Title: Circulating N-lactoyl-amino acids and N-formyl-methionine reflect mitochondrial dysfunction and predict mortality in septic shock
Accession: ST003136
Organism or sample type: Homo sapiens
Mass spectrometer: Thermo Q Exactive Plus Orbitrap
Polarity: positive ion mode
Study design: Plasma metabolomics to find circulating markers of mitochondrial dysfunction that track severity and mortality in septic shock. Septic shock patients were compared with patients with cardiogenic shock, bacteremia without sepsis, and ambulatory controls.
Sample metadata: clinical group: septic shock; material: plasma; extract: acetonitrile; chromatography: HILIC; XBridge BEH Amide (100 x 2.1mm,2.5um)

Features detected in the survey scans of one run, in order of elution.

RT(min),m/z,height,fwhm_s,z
6.55,97.076,5.1e4,18,-
6.55,89.035,5.0e4,9,-
6.55,101.035,4.8e4,17,-
6.55,576.947,4.7e4,6,-
6.55,406.814,4.5e4,5,-
6.55,238.092,4.4e4,9,-
6.57,84.044,9.3e5,20,1
6.57,382.837,8.4e5,5,-
6.57,88.076,7.6e5,25,-
6.57,404.818,3.5e5,6,-
6.57,502.786,2.8e5,5,-
6.57,137.983,2.4e5,5,-
6.57,133.061,2.3e5,19,-
6.57,86.060,2.2e5,38,-
6.57,278.862,1.9e5,6,-
6.57,524.768,1.8e5,5,-
6.57,158.912,1.6e5,6,-
6.57,555.053,1.5e5,18,1
6.57,622.735,1.5e5,5,-
6.57,240.906,1.4e5,5,-
6.57,398.811,1.4e5,5,-
6.57,171.076,1.4e5,10,-
6.57,109.060,1.3e5,22,-
6.57,217.082,1.2e5,5,-
6.57,257.932,1.2e5,5,-
6.57,70.065,1.2e5,7,-
6.57,144.982,1.2e5,15,-
6.57,106.050,1.2e5,20,-
6.57,136.062,1.2e5,22,-
6.57,231.097,1.0e5,6,-
6.57,148.060,1.0e5,10,-
6.57,644.717,9.5e4,5,-
6.57,300.844,8.6e4,6,-
6.57,546.749,8.4e4,5,-
6.57,285.119,7.1e4,7,-
6.57,518.760,6.7e4,5,-
6.57,309.129,6.6e4,5,-
6.57,363.223,6.6e4,7,-
6.57,420.792,6.5e4,6,-
6.57,214.032,6.4e4,6,-
6.57,112.051,6.3e4,21,-
6.57,233.113,6.2e4,10,-
6.57,173.069,5.6e4,16,-
6.57,120.056,5.2e4,17,-
6.57,152.071,5.1e4,17,-
6.57,540.742,4.9e4,5,-
6.57,504.781,4.8e4,5,-
6.57,666.699,4.6e4,5,-
6.59,75.055,2.7e5,18,-
6.59,143.118,1.5e5,10,-
6.59,227.114,1.1e5,6,-
6.59,99.067,5.9e4,16,-
6.61,122.081,6.4e5,18,-
6.61,204.913,3.5e5,10,-
6.61,180.894,1.9e5,9,-
6.61,388.854,1.1e5,7,-
6.61,346.844,8.9e4,7,-
6.61,244.129,4.8e4,7,-
6.63,234.918,2.4e5,4,-
6.63,169.058,2.2e5,4,-
6.65,318.129,3.3e5,10,-
6.65,101.071,2.3e5,59,-
6.65,407.213,2.2e5,6,-
6.65,391.284,1.1e5,22,-
6.65,128.071,9.6e4,23,-
6.65,134.117,7.3e4,18,-
6.65,217.107,6.6e4,21,-
6.67,159.076,7.3e5,6,-
6.67,191.102,5.3e5,38,-
6.67,217.082,2.7e5,9,-
6.69,351.151,1.1e6,8,-
6.69,915.226,7.9e5,6,1
6.69,349.017,6.3e5,20,-
6.69,88.039,4.7e5,5,-
6.69,75.947,3.9e5,8,-
6.69,74.060,3.3e5,20,-
6.69,78.768,3.2e5,13,-
6.69,429.012,2.1e5,7,-
6.69,205.082,1.9e5,16,-
6.69,124.037,1.7e5,15,-
6.69,638.099,1.6e5,9,-
6.71,114.055,1.1e6,8,-
6.71,645.117,1.0e6,13,1
6.71,73.273,8.5e5,7,-
6.71,146.044,4.4e5,6,-
6.71,627.127,3.9e5,6,-
6.71,676.047,3.2e5,9,-
6.71,134.045,2.0e5,14,-
6.71,77.799,1.9e5,7,-
6.71,203.103,9.7e4,24,-
6.73,349.054,1.1e6,6,-
6.73,991.120,1.0e6,6,1
6.73,287.054,9.3e5,7,-
6.73,665.075,7.7e5,6,-
6.73,86.060,7.2e5,6,-
6.73,661.582,6.8e5,3,-
6.73,331.547,6.5e5,5,-
6.73,166.026,5.8e5,7,-
6.73,507.055,5.8e5,6,-
6.73,339.035,5.3e5,5,-
6.73,376.063,4.3e5,6,-
6.73,77.800,4.2e5,5,-
6.73,82.759,3.9e5,7,-
6.73,83.060,3.8e5,29,-
6.73,390.081,3.2e5,6,-
6.73,307.113,3.2e5,7,-
6.73,369.001,3.0e5,13,-
6.73,175.031,3.0e5,7,-
6.73,176.055,2.5e5,6,-
6.73,310.071,2.1e5,7,-
6.73,73.524,2.1e5,6,-
6.73,70.065,1.9e5,8,-
6.73,73.399,1.9e5,7,-
6.73,85.076,1.8e5,15,-
6.73,515.036,1.7e5,3,-
6.73,236.089,1.5e5,9,-
6.73,125.986,1.4e5,5,-
6.73,87.092,1.4e5,8,-
6.73,204.123,8.8e4,33,-
6.75,371.075,9.5e5,7,-
6.75,328.081,5.2e5,7,-
6.75,826.100,3.5e5,6,-
6.75,113.071,2.1e5,20,-
6.75,684.067,1.5e5,6,-
6.75,181.028,1.5e5,6,-
6.77,140.002,2.0e5,8,-
6.79,93.065,1.5e5,72,-
6.79,144.085,9.6e4,38,-
6.81,683.063,5.0e5,10,-
6.81,393.057,2.8e5,14,-
6.81,351.013,2.4e5,19,-
6.81,120.066,2.3e5,16,-
6.81,975.152,2.2e5,12,-
6.81,315.044,1.6e5,7,-
6.81,937.205,9.3e4,5,-
6.81,172.172,6.7e4,8,-
6.81,120.011,5.6e4,10,-
6.82,523.072,2.5e5,8,-
6.82,128.045,2.5e5,7,-
6.82,337.142,1.3e5,19,-
6.82,705.046,9.1e4,10,-
6.82,256.300,8.9e4,221,-
6.82,355.011,8.6e4,12,-
6.82,997.136,7.4e4,7,-
6.82,182.081,6.6e4,12,-
6.84,315.095,1.0e6,19,-
6.84,375.008,5.8e5,14,1
6.84,74.096,4.7e5,5,-
6.84,667.099,2.7e5,10,-
6.84,315.110,2.3e5,5,-
6.84,344.014,1.1e5,12,-
6.84,651.134,9.6e4,8,-
6.84,203.139,9.5e4,11,-
6.84,276.196,7.5e4,14,-
6.84,279.159,6.4e4,15,-
6.84,309.093,6.0e4,6,-
6.84,408.179,5.8e4,8,-
6.84,138.055,5.4e4,77,-
6.84,106.050,4.9e4,38,-
6.84,199.180,4.8e4,101,-
6.84,180.087,4.6e4,28,-
6.84,310.131,4.6e4,7,-
6.84,122.096,4.4e4,279,-
6.86,337.061,9.6e5,17,1
6.86,129.066,8.7e5,21,1
6.86,128.953,6.1e5,4,-
6.86,215.016,5.4e5,8,-
6.86,84.044,5.3e5,87,1
6.86,407.213,2.0e5,7,-
6.86,451.203,1.9e5,6,1
6.86,629.152,1.5e5,8,-
6.86,157.061,1.4e5,55,-
6.86,545.054,1.3e5,8,-
6.86,188.075,1.2e5,8,-
6.86,229.118,1.1e5,12,-
6.86,318.129,9.0e4,16,-
6.86,127.050,8.7e4,39,-
6.86,132.077,7.8e4,31,-
6.86,567.035,7.0e4,10,-
6.86,153.158,6.2e4,20,-
6.86,727.027,6.1e4,7,-
6.86,363.224,6.0e4,7,-
6.86,351.158,6.0e4,5,-
6.86,145.061,5.8e4,11,-
6.86,364.141,5.7e4,8,-
6.86,168.102,4.7e4,16,-
6.86,150.091,4.5e4,33,-
6.88,177.087,6.3e5,25,1
6.88,359.043,3.3e5,29,-
6.88,317.056,3.0e5,296,-
6.88,473.148,3.0e5,5,-
6.88,396.990,1.6e5,19,-
6.88,347.017,1.5e5,20,-
6.88,323.181,1.4e5,7,-
6.88,451.167,1.3e5,5,-
6.88,689.081,1.1e5,11,-
6.88,329.201,9.0e4,6,-
6.88,171.096,8.0e4,30,-
6.88,145.097,7.2e4,20,-
6.88,451.005,7.0e4,26,-
